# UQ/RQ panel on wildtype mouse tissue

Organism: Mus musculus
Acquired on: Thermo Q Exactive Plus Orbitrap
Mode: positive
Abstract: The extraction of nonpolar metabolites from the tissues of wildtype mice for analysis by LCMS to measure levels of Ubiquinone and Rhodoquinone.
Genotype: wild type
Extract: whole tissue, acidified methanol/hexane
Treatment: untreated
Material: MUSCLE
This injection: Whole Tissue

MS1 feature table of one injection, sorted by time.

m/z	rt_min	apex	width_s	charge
721.497	5.21	2.9e4	5	-
850.747	5.21	2.9e4	12	-
710.490	5.21	2.6e4	6	-
646.457	5.21	2.5e4	42	-
609.351	5.21	2.5e4	7	-
800.556	5.21	2.3e4	4	-
706.486	5.21	2.2e4	14	-
991.708	5.21	2.2e4	9	-
807.552	5.21	2.1e4	6	-
753.502	5.22	4.7e4	11	1
946.722	5.22	4.1e4	39	-
659.513	5.22	4.0e4	12	-
751.501	5.22	3.9e4	21	-
900.660	5.22	3.6e4	4	-
786.590	5.22	3.4e4	5	-
906.786	5.22	3.3e4	6	-
646.620	5.22	3.2e4	25	-
703.412	5.22	3.1e4	23	-
844.702	5.22	3.0e4	8	-
831.638	5.22	2.8e4	11	1
979.692	5.22	2.4e4	4	-
790.578	5.22	2.4e4	6	-
878.762	5.22	2.4e4	10	-
904.763	5.22	2.4e4	7	-
612.358	5.22	2.2e4	10	-
848.622	5.22	2.1e4	7	-
607.392	5.22	2.1e4	22	-
688.401	5.22	2.0e4	35	-
876.780	5.24	3.5e4	7	-
877.767	5.24	2.3e4	9	-
947.695	5.25	5.7e4	15	-
618.619	5.26	5.1e4	39	-
644.608	5.26	2.9e4	12	1
972.740	5.26	2.9e4	6	-
636.636	5.26	2.9e4	7	-
622.442	5.26	2.4e4	2	-
619.610	5.26	2.3e4	6	1
602.606	5.26	2.3e4	5	-
689.498	5.26	2.2e4	3	-
650.443	5.26	2.2e4	9	-
758.579	5.27	2.4e4	9	-
904.653	5.27	2.1e4	7	-
902.689	5.28	3.0e4	5	-
758.598	5.28	2.4e4	22	-
814.666	5.29	3.7e4	6	-
661.445	5.29	3.2e4	9	-
609.358	5.29	2.3e4	15	-
874.792	5.30	3.8e4	9	-
757.578	5.30	3.4e4	29	-
659.532	5.30	3.1e4	5	-
755.564	5.30	3.0e4	9	-
968.773	5.30	2.8e4	4	-
750.517	5.30	2.6e4	38	-
689.479	5.30	2.6e4	4	-
977.706	5.30	2.6e4	2	-
847.610	5.30	2.5e4	4	-
727.456	5.30	2.3e4	4	-
817.589	5.30	2.1e4	2	-
838.769	5.31	5.2e4	2	-
946.708	5.32	2.6e4	4	-
810.556	5.32	2.4e4	10	-
765.516	5.32	2.1e4	34	-
840.705	5.33	5.2e4	9	-
675.490	5.33	4.1e4	5	-
957.712	5.33	3.8e4	12	-
683.450	5.33	3.2e4	5	-
748.537	5.33	2.8e4	15	-
958.701	5.33	2.8e4	6	-
873.752	5.33	2.5e4	10	-
796.673	5.33	2.4e4	13	-
855.748	5.34	4.2e4	7	1
861.633	5.35	4.5e4	17	-
839.645	5.35	4.1e4	5	-
783.599	5.35	2.9e4	6	-
795.637	5.36	3.8e4	4	-
838.746	5.36	3.7e4	3	-
614.480	5.36	2.5e4	28	-
777.564	5.36	2.4e4	4	-
767.527	5.36	2.0e4	5	-
889.644	5.37	5.3e4	4	-
947.704	5.37	5.2e4	3	-
903.659	5.37	4.5e4	4	-
753.495	5.37	4.1e4	25	-
648.467	5.37	3.8e4	10	-
860.729	5.37	3.8e4	4	-
827.600	5.37	3.7e4	5	-
964.695	5.37	3.6e4	6	-
639.663	5.37	3.6e4	10	-
635.425	5.37	3.5e4	3	-
761.587	5.37	3.2e4	15	-
958.715	5.37	2.5e4	23	-
900.774	5.37	2.5e4	6	-
602.611	5.37	2.3e4	10	-
813.615	5.38	4.5e4	9	-
737.541	5.38	3.2e4	5	-
948.691	5.38	2.6e4	9	-
603.445	5.38	2.2e4	10	-
659.514	5.39	3.2e4	24	-
825.590	5.39	3.0e4	4	-
853.608	5.39	2.9e4	12	1
662.444	5.39	2.7e4	15	-
667.414	5.39	2.5e4	7	-
648.474	5.40	3.7e4	17	-
691.483	5.40	3.0e4	10	-
769.604	5.40	2.1e4	4	-
646.614	5.40	2.0e4	7	-
863.602	5.41	5.2e4	5	-
605.525	5.41	2.5e4	14	-
960.712	5.41	2.3e4	9	-
689.487	5.41	2.1e4	6	-
889.618	5.42	3.9e4	4	-
788.605	5.42	3.8e4	14	-
973.730	5.42	3.8e4	7	1
963.725	5.42	3.7e4	19	-
795.517	5.42	2.7e4	9	-
970.751	5.42	2.4e4	4	-
804.603	5.42	2.2e4	16	-
755.566	5.42	2.2e4	3	-
855.619	5.43	4.5e4	10	1
902.690	5.43	3.7e4	5	-
797.546	5.43	3.7e4	21	-
972.753	5.43	2.6e4	20	-
745.520	5.43	2.1e4	7	-
737.556	5.44	4.2e4	6	-
650.647	5.44	3.8e4	7	1
666.455	5.44	3.2e4	17	-
845.630	5.44	3.1e4	27	1
691.501	5.44	2.9e4	9	-
726.458	5.44	2.8e4	18	-
627.389	5.44	2.8e4	21	-
743.555	5.44	2.6e4	8	-
979.691	5.44	2.5e4	13	-
689.506	5.44	2.3e4	6	-
930.675	5.45	4.1e4	7	-
978.710	5.45	2.4e4	16	-
874.774	5.45	2.2e4	7	-
789.624	5.46	2.2e4	6	-
849.590	5.48	2.5e4	23	-
942.685	5.49	5.6e4	6	-
629.616	5.49	4.2e4	55	-
629.485	5.49	3.3e4	10	-
762.569	5.49	2.2e4	19	-
947.685	5.50	5.4e4	6	-
679.466	5.50	4.5e4	20	-
856.646	5.50	4.3e4	17	-
955.731	5.50	4.3e4	7	-
957.698	5.50	4.3e4	26	1
969.715	5.50	4.1e4	6	-
903.655	5.50	4.0e4	8	-
930.693	5.50	4.0e4	6	-
851.569	5.50	3.8e4	9	-
961.710	5.50	3.7e4	7	1
671.457	5.50	3.7e4	9	-
800.574	5.50	3.4e4	7	-
878.772	5.50	3.2e4	11	-
771.600	5.50	3.2e4	4	-
789.603	5.50	2.9e4	9	-
904.769	5.50	2.9e4	7	-
743.415	5.50	2.9e4	9	-
704.514	5.50	2.6e4	41	-
602.599	5.50	2.5e4	6	-
710.481	5.50	2.5e4	14	-
993.686	5.50	2.5e4	14	1
746.554	5.50	2.2e4	4	-
992.709	5.50	2.1e4	9	-
802.488	5.50	2.1e4	8	-
852.734	5.50	2.1e4	6	-
784.612	5.50	2.0e4	16	-
785.574	5.51	4.9e4	34	-
675.489	5.51	3.4e4	6	-
879.753	5.51	3.0e4	18	1
630.489	5.51	2.3e4	40	-
624.585	5.51	2.0e4	17	-
744.573	5.51	2.0e4	31	-
792.558	5.53	3.2e4	11	-
833.424	5.53	3.0e4	12	-
833.584	5.53	2.9e4	21	-
798.680	5.53	2.8e4	22	-
853.720	5.53	2.8e4	6	-
830.621	5.53	2.6e4	28	-
828.620	5.53	2.0e4	6	-
722.504	5.54	5.3e4	253	-
769.611	5.54	3.0e4	17	-
971.783	5.54	3.0e4	9	-
751.490	5.54	2.5e4	3	-
831.636	5.54	2.2e4	20	-
812.641	5.55	4.7e4	10	-
671.471	5.55	4.1e4	7	-
840.681	5.55	3.8e4	11	-
821.675	5.55	3.7e4	4	-
817.588	5.55	2.9e4	15	1
795.646	5.56	5.6e4	5	-
813.625	5.56	4.7e4	6	-
814.642	5.56	4.3e4	9	-
902.695	5.56	4.2e4	8	-
822.666	5.56	3.3e4	9	-
646.621	5.56	2.6e4	10	-
876.775	5.56	2.1e4	12	-
838.637	5.57	5.2e4	8	-
796.666	5.57	4.9e4	9	-
659.532	5.57	3.5e4	9	-
689.492	5.57	2.8e4	6	1
825.699	5.57	2.3e4	4	-
633.427	5.57	2.3e4	19	-
851.740	5.58	3.7e4	6	1
761.577	5.59	2.3e4	3	-
785.592	5.60	4.8e4	13	-
866.785	5.60	3.7e4	7	-
877.758	5.60	3.4e4	6	-
975.738	5.60	3.2e4	18	1
691.493	5.60	2.6e4	3	-
798.670	5.60	2.4e4	4	-
991.715	5.61	4.3e4	10	1
786.598	5.63	3.3e4	26	-
751.507	5.63	2.6e4	7	-
979.716	5.63	2.5e4	6	-
799.570	5.64	5.4e4	20	-
864.627	5.64	5.0e4	3	-
629.480	5.64	4.9e4	63	-
818.474	5.64	4.6e4	8	-
902.686	5.64	3.9e4	8	-
954.718	5.64	3.9e4	5	-
827.596	5.64	3.8e4	7	1
825.565	5.64	2.9e4	7	-
796.647	5.64	2.9e4	17	-
602.612	5.64	2.7e4	9	-
948.785	5.64	2.2e4	4	-
646.459	5.64	2.1e4	18	-
839.672	5.65	5.3e4	10	-
661.440	5.65	3.2e4	14	-
721.489	5.65	3.0e4	39	-
751.487	5.65	2.6e4	4	-
845.728	5.65	2.5e4	9	-
846.743	5.65	2.3e4	5	-
958.689	5.65	2.3e4	12	-
743.436	5.65	2.3e4	8	-
749.530	5.65	2.3e4	15	-
762.561	5.65	2.2e4	4	-
834.727	5.65	2.2e4	9	-
823.571	5.66	2.1e4	7	-
892.803	5.67	4.8e4	8	-
753.502	5.67	3.8e4	15	-
815.658	5.67	3.3e4	18	-
950.677	5.67	3.3e4	10	-
810.547	5.67	2.9e4	33	-
727.465	5.67	2.9e4	6	-
723.488	5.67	2.9e4	6	-
622.433	5.67	2.4e4	4	-
710.493	5.67	2.4e4	9	-
734.561	5.67	2.3e4	10	-
689.480	5.68	2.5e4	4	-
916.817	5.69	3.9e4	4	-
918.821	5.69	3.9e4	6	-
675.490	5.71	4.4e4	9	-
797.665	5.71	2.8e4	10	-
687.518	5.71	2.3e4	14	-
746.553	5.71	2.2e4	8	-
605.610	5.71	2.1e4	30	-
842.702	5.72	5.3e4	10	-
658.509	5.72	4.0e4	95	-
877.627	5.72	2.9e4	4	-
977.725	5.72	2.4e4	11	-
818.452	5.73	4.7e4	32	-
788.614	5.73	4.1e4	23	-
961.719	5.73	4.0e4	41	-
691.488	5.73	2.9e4	5	-
838.610	5.73	2.9e4	4	-
726.452	5.73	2.8e4	6	-
904.653	5.73	2.7e4	7	-
993.708	5.73	2.5e4	17	-
665.579	5.73	2.5e4	7	-
771.607	5.73	2.5e4	39	-
795.541	5.73	2.3e4	9	-
831.622	5.73	2.3e4	12	-
828.620	5.73	2.3e4	9	-
660.506	5.73	2.1e4	7	-
700.410	5.73	2.0e4	14	-
785.576	5.74	5.6e4	46	-
903.674	5.74	4.9e4	6	-
679.466	5.74	4.8e4	57	-
732.548	5.74	4.7e4	148	1
792.548	5.74	4.1e4	12	-
760.584	5.74	4.0e4	59	-
902.700	5.74	4.0e4	4	-
825.594	5.74	3.5e4	4	-
707.470	5.74	3.2e4	4	-
757.578	5.74	3.2e4	20	-
880.636	5.74	3.2e4	4	-
786.592	5.74	3.1e4	9	-
674.500	5.74	2.7e4	20	-
637.392	5.74	2.7e4	3	1
983.678	5.74	2.6e4	5	1
960.704	5.74	2.6e4	14	-
817.617	5.74	2.6e4	6	-
783.604	5.74	2.6e4	10	-
809.560	5.74	2.5e4	7	-
804.606	5.74	2.5e4	18	-
745.515	5.74	2.4e4	10	-
649.439	5.75	5.7e4	10	1
949.676	5.75	5.5e4	6	-
759.582	5.75	4.4e4	69	-
853.587	5.75	4.1e4	22	-
837.575	5.75	4.1e4	4	-
793.562	5.75	4.0e4	24	-
833.438	5.75	3.9e4	10	-
864.610	5.75	3.9e4	6	-
635.416	5.75	3.9e4	33	-
963.735	5.75	3.8e4	14	1
648.479	5.75	3.7e4	5	-
775.429	5.75	3.7e4	14	-
930.688	5.75	3.7e4	10	-
755.571	5.75	3.5e4	7	-
789.601	5.75	3.3e4	4	-
748.539	5.75	3.2e4	6	-
705.511	5.75	2.9e4	16	-
798.677	5.75	2.8e4	8	-
809.543	5.75	2.7e4	4	-
781.606	5.75	2.6e4	17	-
751.496	5.75	2.6e4	7	-
844.711	5.75	2.6e4	2	-
862.739	5.75	2.5e4	7	-
846.623	5.75	2.5e4	14	-
603.446	5.75	2.4e4	7	-
849.583	5.75	2.4e4	4	-
703.522	5.75	2.3e4	4	-
985.691	5.75	2.2e4	10	-
832.633	5.75	2.2e4	4	-
966.711	5.75	2.1e4	5	-
981.699	5.75	2.1e4	9	-
956.745	5.76	2.2e4	4	-
755.558	5.76	2.1e4	6	-
621.429	5.77	5.8e4	4	-
853.724	5.77	2.4e4	13	-
623.506	5.80	2.5e4	14	-
798.660	5.80	2.1e4	3	-
775.446	5.81	2.1e4	4	-
794.579	5.82	2.7e4	6	-
965.694	5.82	2.7e4	7	-
825.569	5.84	2.6e4	4	-
746.562	5.84	2.2e4	6	-
890.647	5.85	5.3e4	14	-
949.669	5.85	5.3e4	8	1
955.721	5.85	5.1e4	9	-
954.734	5.85	4.4e4	14	-
792.559	5.85	3.0e4	10	-
727.460	5.85	2.9e4	14	-
667.406	5.85	2.8e4	4	-
748.533	5.85	2.8e4	23	-
609.354	5.85	2.8e4	26	1
783.605	5.85	2.3e4	4	-
683.447	5.86	3.8e4	58	-
854.726	5.86	3.5e4	14	-
833.587	5.86	2.8e4	7	-
977.710	5.86	2.4e4	4	1
880.756	5.86	2.1e4	21	-
825.674	5.86	2.0e4	6	-
657.510	5.87	5.1e4	31	-
856.656	5.87	5.0e4	6	-
677.476	5.87	4.9e4	14	-
623.377	5.87	4.1e4	73	1
821.600	5.87	3.5e4	11	-
661.449	5.87	3.0e4	7	-
602.598	5.87	3.0e4	18	-
786.604	5.87	2.9e4	4	-
797.542	5.87	2.9e4	15	-
809.547	5.87	2.8e4	13	-
637.398	5.87	2.7e4	9	-
633.432	5.87	2.7e4	20	-
755.570	5.87	2.4e4	4	-
923.212	5.87	2.3e4	2	1
648.404	5.88	4.0e4	7	-
622.409	5.88	3.7e4	11	-
648.422	5.90	3.9e4	10	-
827.705	5.90	3.7e4	2	-
899.750	5.91	5.5e4	17	-
600.492	5.91	3.4e4	7	-
910.205	5.91	2.1e4	9	1
873.755	5.92	3.5e4	9	-
723.489	5.92	2.9e4	18	-
618.420	5.92	2.7e4	10	-
733.552	5.92	2.7e4	14	-
703.520	5.92	2.7e4	11	-
830.629	5.92	2.6e4	7	-
926.699	5.94	5.7e4	9	-
879.746	5.94	5.5e4	7	1
967.699	5.94	5.4e4	6	-
959.695	5.94	5.4e4	12	1
842.687	5.94	5.2e4	5	-
687.380	5.94	5.0e4	7	-
671.465	5.94	4.5e4	16	-
731.411	5.94	4.3e4	22	-
631.471	5.94	4.2e4	57	1
878.740	5.94	4.1e4	6	-
659.533	5.94	4.0e4	19	-
758.468	5.94	3.8e4	25	-
798.677	5.94	3.7e4	18	-
836.570	5.94	3.6e4	52	-
904.734	5.94	3.3e4	6	-
971.730	5.94	3.2e4	16	-
827.578	5.94	3.1e4	9	-
